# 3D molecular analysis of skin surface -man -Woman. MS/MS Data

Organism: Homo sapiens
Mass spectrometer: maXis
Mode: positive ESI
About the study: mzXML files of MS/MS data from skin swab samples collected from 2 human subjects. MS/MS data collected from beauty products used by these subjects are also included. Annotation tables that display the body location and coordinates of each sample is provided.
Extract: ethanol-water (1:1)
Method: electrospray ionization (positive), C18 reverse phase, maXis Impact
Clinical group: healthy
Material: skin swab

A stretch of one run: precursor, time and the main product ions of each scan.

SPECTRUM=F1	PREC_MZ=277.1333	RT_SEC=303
# m/z  INTENSITY
130.9993  15
139.1112  34
151.0380  19
164.0767  36
165.9915  37
175.1127  31
176.9662  36
183.1854  37
189.1615  31
203.1393  28
213.1673  31
239.2064  27
277.1349  100
END

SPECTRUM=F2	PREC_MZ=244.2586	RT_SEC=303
# m/z  INTENSITY
82.9654  100
115.0409  57
131.1474  63
132.1018  78
161.0650  79
170.0542  54
171.0547  69
175.2286  56
207.1352  44
214.0514  81
226.9937  26
END

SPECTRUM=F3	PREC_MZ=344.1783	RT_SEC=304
# m/z  INTENSITY
102.0272  28
133.0665  28
141.0686  34
162.0191  100
164.0258  30
172.1288  35
174.9417  27
226.0024  29
227.2035  27
240.2275  50
240.2612  41
255.7334  37
283.2675  31
285.2067  27
297.1523  38
308.1087  29
314.1108  31
327.2276  30
END

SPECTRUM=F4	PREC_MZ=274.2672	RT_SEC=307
# m/z  INTENSITY
101.0966  18
153.1265  14
162.0996  28
186.0434  19
195.1724  22
212.2404  18
218.7646  22
228.1014  18
231.1682  19
233.0874  16
234.0880  24
238.2554  17
255.2561  22
256.2607  100
257.2686  68
258.1895  16
265.1588  14
272.2542  15
END

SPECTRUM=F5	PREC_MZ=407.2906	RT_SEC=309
# m/z  INTENSITY
157.1231  100
164.1124  62
189.1616  51
201.1672  51
215.1768  53
227.1376  57
237.1518  51
248.1621  51
258.8647  57
301.9293  51
318.6556  58
346.1439  54
347.2073  62
360.1898  57
372.1925  61
379.1661  53
387.2141  54
405.2243  73
END

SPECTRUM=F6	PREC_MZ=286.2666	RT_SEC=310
# m/z  INTENSITY
100.9926  32
128.1024  32
139.0760  28
140.0493  46
149.1340  25
154.0859  25
158.0986  27
167.0598  36
177.1648  25
183.1127  33
200.1440  27
205.0754  33
233.2120  26
253.9733  26
268.0962  25
268.2611  100
284.1624  25
284.3033  52
END

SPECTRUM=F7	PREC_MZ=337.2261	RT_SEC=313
# m/z  INTENSITY
112.9903  63
130.0694  56
136.0140  46
145.1031  44
153.0846  49
198.9857  54
211.0746  44
225.0997  49
227.7468  72
252.1656  71
257.2311  56
278.2524  51
281.1845  52
283.2640  62
296.0760  52
303.1948  76
335.1791  100
335.2173  75
END

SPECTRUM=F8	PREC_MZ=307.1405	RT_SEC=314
# m/z  INTENSITY
117.0753  57
176.0356  45
181.1147  63
197.0535  68
217.0754  48
237.0292  48
243.1715  46
244.9965  48
250.1221  49
251.1617  51
270.1333  73
272.9173  61
277.0388  47
287.8205  48
289.1710  53
291.1925  48
305.0388  46
305.1618  100
END

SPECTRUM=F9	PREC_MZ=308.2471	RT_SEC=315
# m/z  INTENSITY
110.1088  61
119.0906  69
144.0884  70
147.0150  74
159.0557  77
174.0791  97
186.0757  80
187.1468  62
195.0943  92
211.0658  59
213.9639  100
235.1271  75
236.1413  84
249.1355  80
277.1776  70
289.2568  69
291.2063  61
306.2021  70
END

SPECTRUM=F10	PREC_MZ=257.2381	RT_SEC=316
# m/z  INTENSITY
124.9884  64
131.0060  100
141.0896  82
150.0758  66
198.0994  64
216.0239  59
222.9757  70
237.2220  39
247.0970  64
250.1469  75
END

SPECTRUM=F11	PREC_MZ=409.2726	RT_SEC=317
# m/z  INTENSITY
183.0991  59
188.9288  68
309.1292  67
315.1553  92
331.7896  61
351.3016  70
355.6791  74
361.2885  67
364.2571  61
365.2224  59
367.1303  70
384.1888  86
391.2836  67
399.9654  100
404.0791  58
407.0608  59
407.3338  76
407.3820  68
END

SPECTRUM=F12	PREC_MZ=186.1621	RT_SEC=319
# m/z  INTENSITY
93.0725  78
141.0542  80
145.9313  78
147.1044  52
155.0556  76
156.1429  44
161.0977  74
163.9441  86
164.9904  66
166.0837  100
168.1288  52
169.0927  84
179.0423  92
END

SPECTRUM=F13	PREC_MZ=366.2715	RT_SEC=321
# m/z  INTENSITY
106.0748  22
148.0061  28
163.0943  27
180.0851  22
195.1390  22
206.1226  23
209.0499  26
248.2384  100
249.1411  25
249.1725  28
249.2366  27
265.1425  24
281.0812  27
305.2439  25
321.1471  26
321.1970  23
347.2591  32
351.1824  22
END

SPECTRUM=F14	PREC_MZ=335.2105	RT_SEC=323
# m/z  INTENSITY
152.0450  64
153.0847  82
167.0831  73
183.9270  93
217.1225  66
220.0824  80
239.0189  68
259.1723  75
284.1726  86
293.1830  68
295.1490  68
295.8058  80
304.2610  88
307.2291  100
315.1981  52
321.2971  62
333.1236  91
333.2009  82
END

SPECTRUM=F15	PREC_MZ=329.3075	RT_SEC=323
# m/z  INTENSITY
123.0584  17
135.1544  20
145.0601  15
156.1083  18
192.9796  16
233.1331  16
236.0867  20
241.0908  19
244.9406  20
265.2172  17
267.1588  16
268.2624  100
269.2660  16
277.2079  15
286.2860  18
290.1278  15
291.1523  19
327.2004  24
END

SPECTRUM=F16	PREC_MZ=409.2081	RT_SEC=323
# m/z  INTENSITY
165.0290  31
215.0718  41
224.1038  32
243.1531  32
257.7422  32
262.1345  36
291.1557  32
291.2033  30
296.1516  32
322.3073  32
331.1864  37
334.1394  39
349.1383  35
349.1978  48
351.1715  36
363.6733  36
407.1537  30
407.2435  100
END

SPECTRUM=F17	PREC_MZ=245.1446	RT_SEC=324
# m/z  INTENSITY
102.1117  51
123.1202  71
129.1067  54
130.9083  44
131.0062  51
147.0804  63
151.0185  36
159.1463  19
166.0429  70
172.0296  24
188.1066  59
195.0446  70
203.9827  57
205.1268  62
209.1306  100
223.1247  76
227.1974  81
243.2934  83
END

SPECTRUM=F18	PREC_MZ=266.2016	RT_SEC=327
# m/z  INTENSITY
111.1155  77
159.8298  40
160.9538  66
175.0629  100
177.0138  77
177.0932  26
204.0251  72
205.0212  92
221.0397  55
223.9338  66
239.1479  42
249.1378  75
264.2359  53
END

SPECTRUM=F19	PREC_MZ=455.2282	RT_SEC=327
# m/z  INTENSITY
133.0824  82
149.0999  85
203.0513  76
243.1125  66
253.2129  66
255.1670  65
313.1203  100
333.1286  87
361.0663  65
407.2095  65
423.2220  90
423.3262  76
435.2633  78
439.2930  76
452.3341  71
453.1691  69
453.2024  66
453.2961  68
END

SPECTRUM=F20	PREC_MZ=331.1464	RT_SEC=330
# m/z  INTENSITY
104.9117  51
113.0602  62
133.9978  83
148.9897  54
150.9818  51
236.7812  57
239.2311  63
260.0123  41
264.9936  59
265.2431  51
272.1093  43
281.2548  39
283.1771  41
285.1227  100
301.0966  50
311.2534  49
312.2303  53
327.7317  30
END

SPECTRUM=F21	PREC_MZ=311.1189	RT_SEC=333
# m/z  INTENSITY
98.9848  11
139.1111  11
142.9355  35
147.0392  11
149.0659  14
163.0688  14
163.1425  12
175.1021  11
195.1306  12
221.0309  23
221.0871  14
254.2301  11
268.2509  11
270.9089  12
293.2134  11
296.2917  12
309.2308  11
311.1232  100
END

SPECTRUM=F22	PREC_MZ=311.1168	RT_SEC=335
# m/z  INTENSITY
103.0368  26
133.1010  38
142.9392  100
144.9410  40
155.1054  26
160.9439  35
161.0979  34
219.0768  32
225.2014  33
226.0563  25
249.1507  41
268.2672  76
272.0962  33
273.1740  39
291.7231  31
293.2116  45
309.1786  38
309.2416  31
END

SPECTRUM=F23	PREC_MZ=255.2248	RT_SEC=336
# m/z  INTENSITY
95.9750  71
173.1538  73
185.0947  90
212.9467  55
217.1899  69
235.1673  82
235.2008  90
239.1512  69
252.1753  53
253.1021  71
253.1971  100
END

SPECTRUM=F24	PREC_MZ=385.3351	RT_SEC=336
# m/z  INTENSITY
94.8573  33
102.0695  27
125.1511  25
157.0620  24
173.1004  31
191.1044  100
215.0660  26
237.1447  39
238.1459  26
247.0725  29
263.0762  28
282.2767  26
282.2874  25
283.1638  27
323.1189  28
341.1286  40
383.2070  28
383.7487  30
END

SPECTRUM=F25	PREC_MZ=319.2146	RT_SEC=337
# m/z  INTENSITY
111.1156  21
116.0120  14
169.1265  15
214.2496  26
217.1078  16
229.0763  18
231.2439  18
263.0826  18
273.1004  16
281.2549  22
297.0906  17
299.1696  16
301.2057  17
316.3197  15
316.3473  15
317.2074  15
317.2379  21
317.3253  100
END

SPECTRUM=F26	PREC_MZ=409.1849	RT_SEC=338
# m/z  INTENSITY
115.0344  28
123.0958  29
174.1397  32
223.0948  27
279.2458  37
293.2041  32
316.3613  29
317.0342  30
321.1042  32
330.2763  33
350.1427  35
355.1391  27
360.6732  36
362.1979  46
375.7405  39
407.1743  29
407.2457  100
407.2939  36
END

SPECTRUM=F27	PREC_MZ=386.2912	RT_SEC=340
# m/z  INTENSITY
97.0698  30
129.0682  24
159.0777  34
171.0964  20
191.0740  24
194.0897  23
211.2059  23
230.1255  25
257.1290  25
323.1330  36
340.1609  24
341.1489  23
351.2646  20
369.2737  100
370.2722  47
371.2467  68
371.2839  20
379.2010  22
END

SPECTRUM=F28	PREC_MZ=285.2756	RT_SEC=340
# m/z  INTENSITY
99.0443  17
131.0085  16
135.0872  18
151.1432  18
181.1495  14
181.1951  14
209.1910  16
225.1057  15
227.1196  14
237.0017  13
243.2398  16
265.1199  18
265.2134  15
268.2657  15
269.2313  24
283.1608  22
283.1937  14
285.2795  100
END

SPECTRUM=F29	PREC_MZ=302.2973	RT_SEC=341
# m/z  INTENSITY
95.0861  10
154.0316  12
192.9989  11
195.1613  9
221.8038  10
226.2178  10
239.2373  11
240.2683  10
252.2700  9
254.2867  10
256.2969  9
266.2829  30
267.2741  12
282.2870  12
284.2954  100
285.3018  19
290.3209  9
291.0402  10
END

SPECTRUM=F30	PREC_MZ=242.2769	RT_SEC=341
# m/z  INTENSITY
79.0929  100
121.0642  84
141.8377  79
152.9936  67
173.1145  88
180.0211  56
181.0130  72
182.0372  75
184.1051  67
196.1161  93
211.1210  89
221.0369  82
225.1864  49
240.2757  72
END

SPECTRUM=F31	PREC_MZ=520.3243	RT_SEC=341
# m/z  INTENSITY
75.0713  44
99.0819  44
133.0871  90
184.0749  43
196.1300  39
285.2806  41
308.8391  46
337.2750  64
346.1809  40
358.2587  47
359.6763  41
365.3750  46
459.2859  41
476.2645  40
515.4972  57
517.2546  43
518.2818  53
520.3287  100
END

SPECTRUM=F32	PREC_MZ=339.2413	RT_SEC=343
# m/z  INTENSITY
102.9761  38
108.0575  40
118.9865  35
171.1067  35
198.9856  42
219.1768  37
243.8267  35
253.9319  37
267.1097  36
269.8945  38
279.1898  94
299.1671  92
305.2543  36
317.1830  56
320.2881  40
322.6644  38
324.2893  42
337.1000  100
END

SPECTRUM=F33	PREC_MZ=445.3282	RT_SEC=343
# m/z  INTENSITY
94.0410  59
109.1050  66
113.9378  63
123.0472  100
135.1196  64
155.1028  80
232.1312  69
235.1243  74
237.1425  64
327.0365  86
351.7121  64
353.2102  70
369.1732  79
403.1917  77
407.3420  66
443.2224  71
443.2750  87
443.7332  70
END

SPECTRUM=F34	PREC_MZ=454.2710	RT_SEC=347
# m/z  INTENSITY
111.0443  36
123.1136  46
148.9300  36
153.0822  44
255.2328  100
256.2345  37
289.0983  38
291.2373  40
319.1391  43
374.3248  39
377.2390  73
393.1893  36
395.2202  46
401.2206  45
411.1629  40
445.3033  35
451.1996  39
452.3066  38
END

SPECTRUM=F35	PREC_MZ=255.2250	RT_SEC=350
# m/z  INTENSITY
93.0729  71
103.0549  56
105.0666  81
108.9301  89
109.0984  79
121.0992  77
125.0976  100
129.9764  61
149.1267  76
154.0389  95
193.1178  66
197.0563  71
219.2113  63
236.2088  65
237.1916  56
237.2216  73
238.2195  52
253.2253  77
END

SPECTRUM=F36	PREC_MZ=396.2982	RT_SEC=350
# m/z  INTENSITY
114.0866  17
195.0306  17
205.1267  17
281.2413  18
291.2472  20
299.2725  17
301.3624  18
306.1138  18
323.1723  23
327.2022  21
347.0923  19
354.3257  17
357.1610  18
367.1877  20
380.3837  19
381.2614  18
394.3210  19
396.3034  100
END

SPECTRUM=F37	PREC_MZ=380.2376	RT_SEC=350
# m/z  INTENSITY
105.0686  71
115.0729  62
121.0992  74
195.1696  67
238.1795  61
272.1978  65
280.1944  64
281.0978  62
308.7027  64
320.1279  84
321.2077  74
334.1937  71
340.2453  71
363.2933  74
364.1852  81
365.2797  68
378.2297  100
378.3721  70
END

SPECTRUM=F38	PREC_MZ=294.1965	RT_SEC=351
# m/z  INTENSITY
119.9021  4
121.1013  5
132.9677  4
142.1282  8
146.9692  4
158.0335  5
159.1185  4
159.9807  4
160.1335  100
161.1370  10
183.0722  4
213.2165  4
219.1856  4
233.1116  4
239.0770  5
243.2086  4
248.2064  4
277.2176  4
END

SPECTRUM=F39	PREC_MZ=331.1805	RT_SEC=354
# m/z  INTENSITY
111.0484  35
119.0863  35
241.0906  34
251.1995  38
253.2144  100
254.2206  65
257.2374  31
271.1874  34
272.2219  57
273.2235  34
277.2541  39
284.1388  38
286.9298  63
289.1477  34
299.2242  34
313.1776  75
313.1993  84
329.1488  38
END

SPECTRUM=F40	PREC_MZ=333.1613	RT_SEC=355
# m/z  INTENSITY
127.0415  17
139.1324  15
175.0732  14
189.1287  15
192.8248  13
213.1412  11
237.2101  15
239.2373  11
253.2104  84
254.2325  17
272.2143  13
296.0898  14
300.2235  14
313.1784  11
314.1848  11
315.1839  13
330.0522  17
331.1881  100
END

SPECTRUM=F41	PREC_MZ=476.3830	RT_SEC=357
# m/z  INTENSITY
115.0516  47
121.8516  48
124.0803  37
159.0735  39
184.0808  39
187.1008  41
223.1455  39
252.1025  38
255.9848  36
265.1588  36
281.2515  41
283.2606  100
292.1820  36
352.1312  37
357.1484  36
358.3340  41
442.3391  43
474.3123  38
END

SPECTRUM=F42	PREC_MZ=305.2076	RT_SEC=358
# m/z  INTENSITY
127.9605  17
147.1140  19
152.0252  24
152.8876  21
161.0573  35
163.0739  23
172.0973  16
174.2079  24
201.1643  22
219.1730  23
220.1796  22
243.1839  13
271.1611  30
287.2086  52
288.2130  21
289.1961  23
303.1821  25
305.2112  100
END

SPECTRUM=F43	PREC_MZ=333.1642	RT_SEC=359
# m/z  INTENSITY
93.0748  29
143.1084  31
152.9861  23
213.1323  27
227.1225  26
231.1741  22
243.1807  32
253.2141  100
254.2206  24
257.1991  17
289.2028  15
292.1988  23
294.2058  17
308.9648  17
314.1863  21
330.3377  20
331.1838  33
331.3294  22
END

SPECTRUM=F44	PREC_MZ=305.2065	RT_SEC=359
# m/z  INTENSITY
102.1236  68
105.0706  64
120.9744  64
147.1116  59
153.0525  71
161.0826  57
171.0625  87
177.1250  65
201.1586  60
212.2384  68
221.1844  76
240.2076  62
244.9933  59
246.2002  100
248.0491  62
255.1479  73
287.2040  94
289.2198  60
END

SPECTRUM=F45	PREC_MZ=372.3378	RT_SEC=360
# m/z  INTENSITY
115.1177  36
139.1088  36
163.1425  30
189.0547  35
205.1067  34
219.2121  36
237.2345  37
248.1337  32
255.2276  51
264.1389  32
268.2693  53
281.2487  80
287.7292  36
291.1283  33
336.3232  72
360.7600  39
370.3309  100
370.3716  43
END

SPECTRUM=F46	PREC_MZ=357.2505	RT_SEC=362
# m/z  INTENSITY
115.9068  34
181.8008  33
195.1666  36
237.0841  36
241.1028  42
248.7703  34
254.0491  41
266.9567  42
269.2422  70
284.8727  42
288.7832  37
303.0052  41
313.2116  38
325.0815  39
338.3500  55
355.1526  100
355.2816  54
355.7150  34
END

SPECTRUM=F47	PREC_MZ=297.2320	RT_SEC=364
# m/z  INTENSITY
80.9638  100
98.9788  51
127.0482  66
139.1158  66
160.1318  59
161.1406  82
162.1400  79
175.8164  87
201.1501  52
239.2494  61
244.1250  84
257.1607  57
257.2357  59
257.2582  66
261.2617  57
279.2324  62
291.1893  49
295.2512  66
END

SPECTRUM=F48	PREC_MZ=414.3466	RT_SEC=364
# m/z  INTENSITY
93.0728  22
94.8765  23
123.1222  24
185.0836  21
200.8962  30
208.1732  26
209.1218  26
277.1711  21
295.2595  100
296.2639  80
305.2020  24
336.1463  25
347.7189  39
358.1454  25
397.2914  23
412.2701  25
412.3105  26
412.3415  40
END

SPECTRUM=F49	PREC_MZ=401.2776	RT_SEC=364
# m/z  INTENSITY
163.0764  48
172.9128  45
175.1389  45
176.0381  53
227.2094  54
270.0579  50
285.2703  46
296.2976  93
297.3026  60
298.2954  76
319.2844  43
331.1447  49
370.1717  45
382.7898  48
399.1816  52
399.2545  55
399.3038  100
399.3579  66
END

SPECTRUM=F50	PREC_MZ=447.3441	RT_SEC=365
# m/z  INTENSITY
109.1006  34
168.1006  29
180.7908  29
190.1180  36
232.1011  30
246.1786  30
283.2775  33
301.2416  39
322.3108  28
334.3540  33
357.1468  100
358.1556  34
365.1468  28
403.2079  29
444.3630  32
444.5392  28
445.3125  95
445.3703  33
END

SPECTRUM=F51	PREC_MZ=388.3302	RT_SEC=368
# m/z  INTENSITY
91.0584  18
114.0908  17
125.0926  19
132.0651  15
132.1019  100
137.1081  18
161.1836  15
176.1491  16
188.2048  15
189.1642  15
215.1592  16
221.1285  15
283.2649  76
284.2647  26
336.1647  15
355.7881  20
370.1910  21
382.6848  17
END

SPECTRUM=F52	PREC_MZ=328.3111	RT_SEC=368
# m/z  INTENSITY
107.0854  17
125.0976  18
129.0727  16
152.8385  14
165.1695  14
168.0283  14
192.1841  16
203.0457  14
269.2456  14
285.2767  24
307.1312  17
310.2009  17
310.3120  100
311.0602  15
311.3133  50
312.3111  14
326.2777  21
326.6912  14
END

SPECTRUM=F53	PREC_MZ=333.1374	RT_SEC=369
# m/z  INTENSITY
92.0716  45
103.0570  56
119.0897  100
120.0897  52
125.0932  46
212.2423  49
217.1928  40
219.1092  36
263.2375  52
264.0388  40
272.2570  76
276.8072  48
287.2065  36
299.7824  48
308.3079  40
315.2193  40
331.1813  37
331.2227  50
END

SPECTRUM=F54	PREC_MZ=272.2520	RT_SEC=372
# m/z  INTENSITY
114.0251  92
136.9650  81
141.0709  65
158.9619  92
163.1477  75
171.0887  96
177.0934  100
212.2068  79
220.2152  56
231.9011  92
237.2316  90
254.2553  81
255.2245  69
270.3173  69
END

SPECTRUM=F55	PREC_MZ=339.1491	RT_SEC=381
# m/z  INTENSITY
109.0985  67
115.8641  89
121.1036  71
131.0062  85
142.9386  91
153.1339  73
154.1551  100
222.7859  55
244.0910  58
264.2263  67
271.3416  53
277.1813  76
282.0295  71
286.1518  96
288.9222  58
294.7319  65
323.2188  76
324.3289  71
END

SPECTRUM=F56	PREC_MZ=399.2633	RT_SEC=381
# m/z  INTENSITY
133.0825  80
151.0934  100
177.1118  57
199.0700  61
239.0895  59
281.2480  56
283.2590  65
289.7650  60
296.2898  72
299.1727  56
309.2379  64
319.2766  57
359.2310  60
368.0653  57
379.2940  57
394.0024  59
397.2084  59
397.2827  72
END

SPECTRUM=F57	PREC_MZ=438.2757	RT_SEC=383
# m/z  INTENSITY
121.0642  40
125.1266  44
133.0871  40
146.0973  39
155.1003  43
177.1118  84
243.1374  49
244.1625  42
248.0617  48
260.9918  41
324.1174  39
328.0920  56
353.2179  47
371.1583  100
377.2079  50
435.2872  40
435.7904  51
436.3243  43
END

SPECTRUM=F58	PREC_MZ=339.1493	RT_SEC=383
# m/z  INTENSITY
136.9090  69
142.9417  62
181.1388  68
193.1565  65
223.1722  55
228.1555  78
243.1871  54
244.9935  60
277.2244  71
283.2708  85
294.3221  62
295.1625  51
296.1685  66
315.8342  63
324.3268  100
324.3553  60
336.1393  66
337.2457  66
END

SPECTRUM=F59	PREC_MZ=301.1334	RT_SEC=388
# m/z  INTENSITY
161.1811  67
169.1160  67
207.0950  67
215.2000  75
222.8897  76
240.2508  100
243.0938  80
245.0819  64
258.2510  58
277.0718  73
281.0544  87
283.0429  71
284.0482  44
286.1550  64
288.8205  65
298.3401  60
299.0693  65
299.3102  78
END

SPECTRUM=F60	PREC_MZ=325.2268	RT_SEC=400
# m/z  INTENSITY
97.8692  45
124.9973  54
141.0848  45
142.8822  39
143.1083  33
177.1116  44
185.2108  29
218.7525  41
222.1860  50
231.9007  42
262.8400  31
267.2742  49
285.2776  100
287.0542  36
294.2226  41
305.2505  39
316.2299  43
323.2434  33
END

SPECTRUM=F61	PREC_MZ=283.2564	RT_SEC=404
# m/z  INTENSITY
121.0752  84
125.0932  88
155.0682  32
162.2086  30
165.1287  74
177.1649  56
193.1566  100
223.1426  61
241.2546  100
END

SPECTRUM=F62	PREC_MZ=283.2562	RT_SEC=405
# m/z  INTENSITY
111.1133  94
130.0601  60
140.9477  100
151.0598  17
171.8544  57
190.1204  17
220.8531  87
263.1143  74
264.0544  62
265.2523  89
END

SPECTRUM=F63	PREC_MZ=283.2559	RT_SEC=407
# m/z  INTENSITY
121.1010  89
163.1521  100
215.1993  26
231.0826  83
263.2397  76
281.1736  59
281.2036  87
END

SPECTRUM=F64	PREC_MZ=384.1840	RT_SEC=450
# m/z  INTENSITY
142.0318  14
203.0708  16
272.0703  100
273.0450  15
273.0721  28
274.0818  15
292.9949  15
295.1893  16
310.1653  17
314.0325  14
338.3706  24
343.4051  14
345.2232  17
354.8010  17
366.3143  14
368.3879  88
369.3882  23
371.0792  15
END

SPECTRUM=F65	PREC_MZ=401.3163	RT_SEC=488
# m/z  INTENSITY
97.0991  15
101.0585  15
113.1363  15
127.1476  34
129.0591  15
141.1649  28
169.0849  24
187.0956  60
188.0994  28
197.2271  49
198.2284  25
249.1597  15
255.2693  100
256.2755  31
266.1738  17
331.9962  15
383.3000  16
399.2533  15
END

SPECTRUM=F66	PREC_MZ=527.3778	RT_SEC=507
# m/z  INTENSITY
153.0699  20
170.9924  21
268.7681  23
289.3115  15
310.0926  20
338.2004  16
350.3405  16
379.2167  16
395.6951  18
452.7418  20
454.6577  21
495.3703  29
523.8309  29
524.3555  63
524.8622  43
525.2877  54
525.3595  100
525.8528  24
END

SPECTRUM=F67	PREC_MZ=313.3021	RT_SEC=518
# m/z  INTENSITY
94.9192  73
115.0387  78
117.0990  100
119.1233  75
127.1492  95
128.0123  73
311.1761  93
END

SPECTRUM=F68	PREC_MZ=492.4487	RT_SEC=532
# m/z  INTENSITY
133.0863  17
156.1828  12
175.1337  14
197.2225  33
239.1511  11
240.1584  10
255.2680  15
282.7585  10
313.3116  30
342.3371  10
418.0876  10
425.3681  17
426.3589  16
447.1365  11
447.4051  100
448.4084  15
449.4160  11
451.3474  10
END

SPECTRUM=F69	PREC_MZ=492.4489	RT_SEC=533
# m/z  INTENSITY
109.1069  18
127.1492  16
133.0792  16
133.0941  18
175.1397  20
194.1314  17
239.1494  23
255.2694  45
256.2719  23
265.2206  18
313.3104  34
314.3119  27
315.0039  17
315.3254  22
381.3270  18
447.4045  100
448.4081  42
451.0160  20
END

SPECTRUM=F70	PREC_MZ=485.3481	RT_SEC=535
# m/z  INTENSITY
111.0423  43
132.0790  49
158.9657  44
215.0252  47
216.9291  44
225.2523  51
284.2969  54
364.1970  45
381.3340  100
418.9512  47
426.3617  55
440.5040  43
468.3980  45
473.3163  43
475.1321  51
482.2680  55
483.2827  43
483.3394  77
END

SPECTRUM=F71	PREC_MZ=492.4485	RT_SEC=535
# m/z  INTENSITY
133.0735  16
163.1173  17
197.2305  18
230.9144  18
313.3157  17
314.3121  22
314.9923  20
371.3564  24
381.3321  51
382.3701  28
411.3003  16
425.3618  66
426.3740  21
427.7873  29
447.4020  100
448.4047  60
484.7099  17
490.3077  24
END

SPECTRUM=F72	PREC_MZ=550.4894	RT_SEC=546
# m/z  INTENSITY
127.1516  23
135.0018  17
175.1366  43
176.1361  28
197.2277  31
226.9669  18
237.1766  20
256.2780  23
282.2738  20
298.3467  34
313.3145  100
316.9708  18
505.4433  19
505.4896  21
506.4540  50
519.0006  19
547.3972  18
548.6143  23
END

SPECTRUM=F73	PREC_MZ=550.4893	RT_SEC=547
# m/z  INTENSITY
175.1311  30
183.8541  21
197.2265  21
198.2258  25
251.0357  29
251.1805  24
255.2688  59
296.2406  26
296.3307  46
298.3478  63
300.3477  23
314.3084  23
449.8037  23
481.2677  21
505.4467  100
507.4546  48
547.4052  31
548.6699  31
END

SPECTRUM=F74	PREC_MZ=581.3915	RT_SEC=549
# m/z  INTENSITY
140.1387  42
150.0589  36
176.1279  37
233.1268  39
255.2317  88
310.0046  36
330.0014  40
353.1205  37
360.1956  39
385.8172  40
439.2513  42
481.3487  100
482.3732  40
510.9120  38
521.3724  50
535.2924  39
546.8787  43
578.6773  84
END
